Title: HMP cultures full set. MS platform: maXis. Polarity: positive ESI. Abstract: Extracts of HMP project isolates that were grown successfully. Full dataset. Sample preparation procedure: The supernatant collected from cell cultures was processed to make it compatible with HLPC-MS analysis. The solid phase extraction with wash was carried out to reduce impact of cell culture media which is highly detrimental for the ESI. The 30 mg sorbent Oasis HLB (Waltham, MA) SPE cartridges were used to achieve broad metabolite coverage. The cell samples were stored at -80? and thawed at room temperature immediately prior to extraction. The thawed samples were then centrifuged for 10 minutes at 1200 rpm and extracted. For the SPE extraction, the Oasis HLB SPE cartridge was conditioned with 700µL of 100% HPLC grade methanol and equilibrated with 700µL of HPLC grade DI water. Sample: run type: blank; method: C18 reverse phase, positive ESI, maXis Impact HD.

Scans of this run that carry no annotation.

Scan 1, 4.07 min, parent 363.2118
# m/z	RA (%)
159.006	10.1
161.035	9.6
178.146	9.2
183.046	12.7
190.968	11.4
196.947	11.8
197.076	8.3
209.070	11.8
217.073	10.5
229.163	9.6
235.106	10.1
245.071	8.3
251.154	9.6
263.953	10.5
271.100	11.4
295.123	9.2
303.150	14.9
304.194	12.7
317.101	8.8
322.102	9.6
336.988	13.6
363.215	100.0

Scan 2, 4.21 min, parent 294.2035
# m/z	RA (%)
85.102	16.6
163.031	21.1
167.082	13.1
172.029	27.1
185.103	14.1
192.136	12.1
210.833	16.1
211.094	21.6
212.995	13.6
217.120	13.1
223.061	12.6
223.101	12.1
229.011	18.6
229.108	27.1
247.123	73.4
252.116	12.6
263.134	19.6
265.130	43.2
265.245	14.6
274.793	17.6
288.156	15.1
294.205	100.0

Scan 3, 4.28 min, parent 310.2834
# m/z	RA (%)
83.022	6.1
83.063	6.7
110.057	6.1
111.090	20.4
115.085	6.4
123.112	6.7
125.989	7.3
128.119	5.3
164.070	5.0
172.030	8.4
194.091	5.0
197.035	7.3
211.131	5.9
220.924	5.9
234.884	8.1
240.231	100.0
241.235	28.2
265.113	4.2
267.094	5.9
287.109	7.3
305.101	5.0
310.284	73.2

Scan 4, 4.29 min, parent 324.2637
# m/z	RA (%)
77.003	4.8
81.068	4.3
83.084	6.3
85.102	8.3
92.030	4.1
111.038	4.5
125.070	73.8
126.074	6.8
136.924	4.3
142.098	29.3
147.093	4.3
165.060	5.4
178.132	4.3
233.009	4.3
240.233	51.0
241.233	13.5
245.815	5.4
251.940	4.1
255.107	4.8
277.102	5.0
307.100	5.7
324.266	100.0

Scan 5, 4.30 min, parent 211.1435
# m/z	RA (%)
86.096	11.8
91.050	8.5
98.059	13.8
114.102	6.2
138.127	6.4
147.099	4.4
154.060	5.1
155.068	6.9
163.007	11.8
168.081	7.4
168.973	3.8
172.075	4.9
183.153	12.8
186.966	5.1
204.974	6.4
211.145	100.0

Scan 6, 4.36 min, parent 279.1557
# m/z	RA (%)
86.094	7.9
123.117	8.5
147.115	6.6
165.058	7.3
167.028	9.5
174.915	6.6
183.074	6.0
191.008	8.5
196.898	7.3
197.026	7.9
203.021	8.5
207.058	8.9
212.921	9.2
213.926	8.9
216.038	9.2
216.986	6.3
219.018	16.5
221.109	11.7
223.000	8.9
233.129	7.3
277.131	7.6
279.155	100.0

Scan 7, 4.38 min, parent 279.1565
# m/z	RA (%)
84.076	3.0
88.069	2.6
103.054	3.1
121.103	2.5
125.030	3.5
153.102	2.8
194.992	2.1
196.085	2.5
201.007	4.2
215.076	2.2
216.007	2.1
222.149	4.7
232.119	3.0
235.072	2.5
238.012	3.5
240.964	2.0
242.936	2.3
247.897	3.2
255.928	2.6
261.144	2.7
263.123	3.2
279.158	100.0

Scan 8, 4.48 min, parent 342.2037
# m/z	RA (%)
86.098	10.2
109.063	10.0
112.087	5.0
124.073	5.0
140.102	5.5
142.008	4.7
151.074	7.2
153.061	10.2
157.015	7.5
174.876	4.7
201.948	6.0
207.135	7.7
216.142	7.2
234.865	5.0
251.148	6.0
258.151	5.2
282.108	8.7
302.013	10.0
305.161	5.2
320.058	7.2
327.207	6.2
342.205	100.0

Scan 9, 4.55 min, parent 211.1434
# m/z	RA (%)
86.097	9.3
88.954	8.7
98.057	6.7
114.090	7.0
129.976	6.0
132.001	8.3
138.127	6.3
138.949	9.3
151.018	9.3
152.009	9.3
152.949	6.7
154.073	15.7
164.931	7.7
167.022	9.0
168.072	5.7
170.957	7.7
189.012	5.7
197.098	7.0
199.077	6.7
208.945	6.3
211.145	100.0

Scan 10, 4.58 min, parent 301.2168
# m/z	RA (%)
109.101	11.5
121.105	9.8
123.114	49.8
143.083	9.8
155.088	20.8
157.099	10.6
163.146	13.6
171.119	34.9
174.135	10.6
193.120	16.6
203.105	12.3
204.003	17.0
205.122	9.8
208.111	13.2
210.138	11.9
212.148	16.6
242.726	9.8
255.207	12.3
258.129	11.5
277.155	11.1
294.164	17.9
301.217	100.0

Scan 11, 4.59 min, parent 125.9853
# m/z	RA (%)
76.930	5.4
84.960	100.0
107.059	8.6

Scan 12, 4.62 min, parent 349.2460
# m/z	RA (%)
110.058	2.3
116.065	1.6
140.997	1.7
143.004	1.7
150.052	20.3
152.120	2.1
153.068	1.9
159.059	3.0
187.065	3.0
192.084	3.1
222.181	3.6
229.113	2.7
234.073	2.0
235.122	1.9
239.214	1.7
262.139	1.9
264.996	2.0
291.236	1.9
294.932	2.3
306.185	2.2
329.149	1.8
349.247	100.0

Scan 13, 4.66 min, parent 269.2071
# m/z	RA (%)
79.053	58.3
109.099	35.4
130.996	77.1
136.061	50.0
139.004	37.5
152.008	37.5
153.096	52.1
190.966	50.0
193.085	62.5
195.179	100.0
200.200	47.9
236.070	41.7
246.979	37.5
249.138	41.7
262.134	43.8
267.201	87.5

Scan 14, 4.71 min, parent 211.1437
# m/z	RA (%)
86.102	16.8
97.079	7.0
98.061	6.0
117.997	8.3
126.083	5.4
139.130	10.2
145.106	6.0
148.955	7.3
154.068	7.9
156.080	7.0
170.961	6.7
177.134	9.5
182.979	6.7
184.967	8.3
211.141	100.0

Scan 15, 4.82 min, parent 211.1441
# m/z	RA (%)
85.026	7.3
86.092	4.5
86.104	7.3
93.070	6.6
129.933	8.5
130.890	6.1
135.117	6.4
136.097	7.6
138.128	12.1
143.996	4.5
151.017	8.0
152.007	6.4
153.053	5.7
154.072	10.4
155.156	5.7
156.079	6.1
167.021	4.7
168.100	6.4
189.969	7.1
194.113	5.4
204.979	5.2
211.145	100.0

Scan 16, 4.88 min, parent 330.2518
# m/z	RA (%)
76.931	10.3
84.956	5.6
176.992	7.0
181.067	4.3
211.125	6.3
217.188	9.3
219.142	4.7
230.860	7.6
234.993	11.0
240.287	12.6
250.936	6.3
256.945	9.6
258.864	5.6
263.072	12.3
264.016	7.0
269.951	7.6
287.132	8.3
304.847	5.6
305.098	7.0
312.101	6.3
328.285	8.0
330.252	100.0

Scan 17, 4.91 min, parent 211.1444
# m/z	RA (%)
84.957	8.9
86.103	8.0
94.066	6.3
98.063	6.6
98.990	8.6
114.091	4.9
118.996	5.2
127.095	11.2
131.007	10.9
134.085	9.2
149.010	5.2
155.070	4.9
155.157	8.9
165.062	11.5
169.101	7.5
186.970	10.0
211.145	100.0

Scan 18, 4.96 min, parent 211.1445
# m/z	RA (%)
81.959	6.1
86.093	10.1
98.992	4.9
119.002	3.6
123.041	5.5
124.047	6.9
133.006	5.9
140.958	4.2
143.025	5.7
143.998	5.3
151.041	7.9
154.074	6.3
156.073	5.3
165.066	5.3
166.127	3.6
170.967	3.6
175.155	4.6
183.153	6.3
199.092	5.9
203.997	5.5
205.973	5.1
211.145	100.0

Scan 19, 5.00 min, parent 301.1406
# m/z	RA (%)
80.946	4.8
124.004	4.0
125.058	3.3
138.079	4.2
139.833	2.8
148.998	3.2
151.104	3.8
162.156	3.5
169.016	2.3
181.987	3.7
185.044	3.3
218.147	2.2
245.085	4.7
245.118	4.0
246.087	2.7
251.041	4.5
256.981	5.0
283.248	3.2
297.065	2.8
299.159	2.3
299.271	4.3
301.142	100.0

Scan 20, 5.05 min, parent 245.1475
# m/z	RA (%)
91.056	11.6
98.066	12.1
105.079	6.8
110.103	18.8
115.022	15.0
120.081	19.3
124.085	15.0
129.995	9.7
138.940	10.6
181.123	7.2
195.055	16.9
200.059	8.2
201.182	15.0
202.186	21.3
203.140	9.7
203.188	32.4
220.191	9.2
226.179	10.6
227.120	12.1
229.114	16.9
234.122	15.9
245.150	100.0

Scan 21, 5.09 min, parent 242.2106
# m/z	RA (%)
75.026	2.9
82.073	3.0
83.049	4.2
85.100	8.6
89.060	9.2
91.061	3.1
95.086	11.6
97.061	2.6
103.076	3.1
109.100	4.7
112.026	2.9
117.094	5.6
130.888	2.7
143.102	2.7
183.172	12.5
184.177	4.0
201.186	100.0
202.185	16.5
219.195	19.8
220.196	3.7
239.137	3.6
240.128	2.6

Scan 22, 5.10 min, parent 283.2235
# m/z	RA (%)
95.088	11.8
111.074	11.8
119.048	10.6
119.991	10.2
140.995	10.2
169.097	18.8
171.085	11.8
176.894	9.0
184.002	13.9
194.086	11.0
201.178	13.5
215.063	9.4
226.817	11.4
236.118	9.4
239.125	11.4
239.171	9.8
247.174	49.0
257.145	19.6
258.138	20.0
265.253	9.0
275.157	21.6
283.224	100.0

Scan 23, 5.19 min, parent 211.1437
# m/z	RA (%)
86.099	11.5
98.057	17.0
117.998	9.8
125.988	8.9
138.121	14.0
143.938	14.0
146.992	8.5
149.007	9.8
156.987	6.8
167.113	11.9
168.017	7.2
176.999	8.5
177.071	4.7
180.060	12.3
180.095	12.3
183.143	8.1
191.122	12.3
194.099	8.9
198.095	5.1
211.145	100.0

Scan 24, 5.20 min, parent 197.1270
# m/z	RA (%)
79.055	7.0
98.056	9.6
115.956	19.2
118.958	6.6
124.111	13.9
135.926	4.3
146.074	8.6
148.059	8.9
154.975	9.6
156.982	7.6
165.002	7.0
169.129	7.6
174.969	7.6
174.996	8.3
178.108	13.6
180.099	6.3
197.126	100.0

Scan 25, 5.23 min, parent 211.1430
# m/z	RA (%)
86.095	9.4
98.059	6.8
114.090	3.0
138.061	4.4
138.127	4.4
152.956	4.2
153.012	4.5
154.075	5.4
155.153	2.8
157.056	5.9
164.026	5.1
183.088	4.2
183.140	4.5
193.092	5.1
211.145	100.0

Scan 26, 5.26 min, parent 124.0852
# m/z	RA (%)
84.039	5.5
84.960	6.5
96.045	5.5
99.947	15.7
101.983	8.3
106.074	6.8
107.058	6.8
124.085	100.0

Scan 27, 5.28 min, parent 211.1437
# m/z	RA (%)
81.041	7.5
86.085	7.5
98.061	12.2
128.056	7.1
131.000	9.0
131.088	16.9
131.931	7.5
136.047	13.3
137.071	7.5
144.086	9.4
156.088	12.9
166.151	12.9
170.007	8.2
173.130	25.5
174.138	7.1
183.150	6.7
184.103	14.9
185.105	6.7
186.102	22.4
194.095	6.7
199.149	7.5
211.146	100.0

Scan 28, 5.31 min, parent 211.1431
# m/z	RA (%)
80.947	12.9
80.991	8.3
86.097	14.2
87.099	12.5
98.061	14.5
100.025	8.3
102.970	6.6
105.071	15.2
113.059	19.5
115.958	8.3
131.003	9.2
139.131	8.9
140.146	11.2
152.095	7.9
154.085	8.9
168.970	8.6
172.123	11.2
173.134	8.3
179.022	6.3
183.103	9.9
188.133	8.9
211.146	100.0

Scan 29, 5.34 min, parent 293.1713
# m/z	RA (%)
93.069	11.7
110.044	9.3
136.010	9.8
140.985	11.7
142.888	8.9
149.134	11.7
160.985	14.5
175.030	7.9
175.149	5.1
181.049	10.7
187.069	13.1
207.111	5.6
211.147	7.9
233.125	15.4
234.894	9.3
235.117	9.8
252.926	8.9
261.122	7.5
264.016	11.2
289.147	9.3
291.153	5.6
293.174	100.0

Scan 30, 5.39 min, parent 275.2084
# m/z	RA (%)
84.045	7.1
107.052	11.7
111.039	10.0
125.990	13.7
170.957	8.8
172.050	12.1
196.922	11.7
200.036	8.3
225.017	11.2
239.135	13.3
240.942	10.4
256.250	11.7
275.211	100.0

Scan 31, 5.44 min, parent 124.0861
# m/z	RA (%)
81.063	7.5
83.061	7.5
84.957	8.6
90.949	3.6
105.074	5.7
124.086	100.0

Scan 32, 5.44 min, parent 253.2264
# m/z	RA (%)
84.958	7.6
115.958	4.9
152.946	9.1
158.975	9.8
159.116	9.1
162.004	7.2
181.021	9.4
189.979	10.2
211.092	9.8
214.115	10.9
240.151	12.1
253.226	100.0

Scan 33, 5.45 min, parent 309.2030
# m/z	RA (%)
104.051	4.9
119.085	7.6
178.999	9.9
187.026	6.8
188.080	8.7
203.955	11.0
213.025	8.7
217.124	7.6
220.031	8.7
220.963	6.8
226.058	6.8
228.844	7.6
229.773	12.2
251.933	10.3
264.959	5.3
265.162	14.1
266.116	8.4
275.236	8.0
295.902	9.5
307.120	12.9
307.210	11.0
309.205	100.0

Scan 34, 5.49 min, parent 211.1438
# m/z	RA (%)
82.052	8.3
84.963	9.2
86.094	13.5
98.061	6.8
122.096	6.1
125.980	6.4
131.984	11.7
143.996	6.8
152.008	4.0
154.086	6.1
156.077	9.2
164.077	8.3
182.982	6.4
183.140	14.1
189.043	6.1
192.085	8.3
211.145	100.0

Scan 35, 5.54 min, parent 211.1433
# m/z	RA (%)
82.051	7.0
91.054	9.6
95.086	5.9
114.085	9.9
124.104	6.6
125.024	9.2
138.124	11.0
143.998	4.4
149.946	6.6
154.069	5.5
162.092	8.5
167.080	9.9
168.071	8.5
169.022	7.0
180.997	6.2
183.150	21.0
185.162	9.6
197.051	12.9
211.145	100.0

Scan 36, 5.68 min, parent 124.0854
# m/z	RA (%)
84.938	5.4
105.979	3.6
124.086	100.0

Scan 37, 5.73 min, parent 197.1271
# m/z	RA (%)
112.077	6.0
124.125	9.0
138.970	5.4
153.065	6.6
154.943	12.0
154.971	9.3
156.956	8.1
169.131	5.7
173.062	6.3
174.977	5.4
192.910	8.4
197.127	100.0

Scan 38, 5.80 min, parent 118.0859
# m/z	RA (%)
76.933	5.0
118.085	100.0

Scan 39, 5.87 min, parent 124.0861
# m/z	RA (%)
83.063	13.8
106.071	15.4
124.085	100.0

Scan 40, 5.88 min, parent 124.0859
# m/z	RA (%)
84.049	7.0
106.069	8.6
115.958	6.2
124.087	100.0

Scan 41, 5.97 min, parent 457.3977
# m/z	RA (%)
75.033	3.1
81.068	3.0
116.067	3.0
128.074	13.7
158.921	3.3
223.031	3.3
226.210	3.7
240.196	14.5
240.233	56.9
241.192	3.9
241.233	6.5
242.244	3.7
251.125	3.9
275.228	3.1
286.933	3.6
319.184	3.2
327.259	3.2
328.260	6.1
345.272	11.6
363.198	3.0
437.281	3.3
457.403	100.0

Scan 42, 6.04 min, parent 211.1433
# m/z	RA (%)
86.096	22.1
98.059	6.9
116.009	7.2
137.076	6.9
145.016	5.7
151.010	7.8
155.157	9.5
165.139	6.3
168.976	8.3
175.145	6.0
183.153	12.4
185.164	11.5
188.925	3.7
202.012	7.5
211.145	100.0

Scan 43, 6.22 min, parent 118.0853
# m/z	RA (%)
94.943	7.2
112.951	6.4
118.085	100.0

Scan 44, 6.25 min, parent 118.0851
# m/z	RA (%)
76.931	5.1
94.941	4.1
118.085	100.0

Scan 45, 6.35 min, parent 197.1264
# m/z	RA (%)
98.979	9.6
138.067	6.7
152.953	9.6
152.974	7.1
154.069	7.9
156.933	5.9
156.989	9.2
174.964	7.5
195.114	5.4
197.126	100.0

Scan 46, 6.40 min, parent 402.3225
# m/z	RA (%)
98.065	10.6
99.987	9.9
100.040	22.0
118.049	19.5
160.060	41.5
178.071	69.9
198.955	8.5
218.177	6.0
230.176	15.6
240.839	7.1
284.938	10.3
287.922	6.0
290.197	36.5
291.199	23.8
293.028	9.2
314.753	7.1
336.157	10.3
340.009	14.2
358.935	6.4
386.835	14.5
399.214	7.1
402.325	100.0

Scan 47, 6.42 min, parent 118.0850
# m/z	RA (%)
111.966	5.4
118.086	100.0

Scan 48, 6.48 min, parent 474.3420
# m/z	RA (%)
88.038	12.6
100.038	13.6
102.070	7.4
118.051	10.5
142.048	32.0
160.060	68.2
161.066	6.8
162.077	12.2
178.071	28.9
190.071	42.4
228.879	6.8
232.081	16.3
250.097	22.7
272.185	12.8
290.198	20.2
302.195	40.3
362.218	46.7
363.174	16.3
414.321	19.2
415.329	7.6
466.950	7.9
474.341	100.0

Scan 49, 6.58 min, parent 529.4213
# m/z	RA (%)
110.056	10.3
116.068	12.4
128.073	30.4
131.063	7.3
135.079	7.3
149.067	6.6
183.169	10.1
200.198	9.6
203.035	6.3
215.138	7.3
226.221	12.9
229.152	8.0
240.196	18.7
240.232	100.0
241.234	18.5
267.082	9.4
269.111	6.3
309.256	10.8
345.271	14.1
508.504	6.6
527.396	6.3
529.421	87.6

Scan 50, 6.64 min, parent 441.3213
# m/z	RA (%)
97.065	3.2
109.063	22.3
115.077	2.4
137.061	2.8
153.055	10.5
171.065	3.3
181.049	100.0
182.052	12.1
199.060	32.3
200.065	3.9
222.872	2.0

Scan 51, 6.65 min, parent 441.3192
# m/z	RA (%)
81.067	2.9
97.064	3.0
109.047	3.2
109.065	20.1
125.060	3.8
137.059	4.5
153.051	7.4
181.049	100.0
182.051	11.7
199.058	41.8
200.064	4.3
359.870	2.0
397.189	2.4

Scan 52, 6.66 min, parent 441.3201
# m/z	RA (%)
80.058	2.2
107.045	3.1
109.064	18.4
113.132	2.8
137.058	4.1
138.060	2.9
153.057	8.2
181.049	100.0
182.055	6.8
199.060	22.2
200.066	6.3
206.917	2.3
223.046	2.6

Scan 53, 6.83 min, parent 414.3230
# m/z	RA (%)
87.976	8.3
130.050	88.5
164.079	10.6
173.985	11.1
183.016	11.1
190.068	100.0
242.172	51.6
302.195	48.4
303.198	9.7
310.909	8.8
315.859	7.8
316.935	8.3
338.113	6.5
352.059	7.8
356.916	7.8
365.919	8.3
375.841	5.5
391.242	5.1
395.253	7.8
396.800	6.5
414.320	74.7

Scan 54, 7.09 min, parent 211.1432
# m/z	RA (%)
86.029	8.6
86.097	37.8
114.093	7.6
168.085	7.6
184.156	5.8
187.073	11.2
194.996	5.0
211.141	100.0

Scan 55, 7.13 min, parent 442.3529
# m/z	RA (%)
88.040	5.0
95.082	3.1
96.044	2.9
111.081	2.0
112.041	2.8
112.091	2.0
126.055	2.6
144.062	4.1
172.059	3.6
207.165	2.2
224.193	2.6
239.216	2.0
240.194	7.1
270.206	41.8
271.213	10.6
312.214	13.6
313.211	2.3
330.227	59.5
331.227	7.3
332.236	2.4
382.327	7.7
442.352	100.0

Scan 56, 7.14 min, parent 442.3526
# m/z	RA (%)
84.056	5.4
88.037	5.8
95.093	5.6
102.021	4.9
109.099	5.8
123.117	8.7
157.039	5.4
212.194	4.9
269.085	4.9
270.203	47.6
270.236	7.0
271.212	5.4
312.214	21.0
313.216	5.6
330.225	80.4
331.230	7.6
331.272	6.0
382.320	5.6
382.344	11.3
424.351	5.8
432.868	5.8
442.351	100.0

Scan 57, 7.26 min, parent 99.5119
# m/z	RA (%)
78.998	9.0
79.995	13.1
88.005	47.2
89.000	13.1
97.008	100.0
98.000	10.9

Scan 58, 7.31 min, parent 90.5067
# m/z	RA (%)
78.873	31.2
78.999	69.7
79.998	33.9
87.004	40.4
88.002	100.0

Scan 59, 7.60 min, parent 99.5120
# m/z	RA (%)
79.000	9.5
88.003	56.5
93.003	10.0
97.010	100.0
98.007	68.0

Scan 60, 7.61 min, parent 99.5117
# m/z	RA (%)
74.937	16.8
88.005	100.0
89.000	36.4
93.004	12.4
97.009	96.4
98.005	50.0
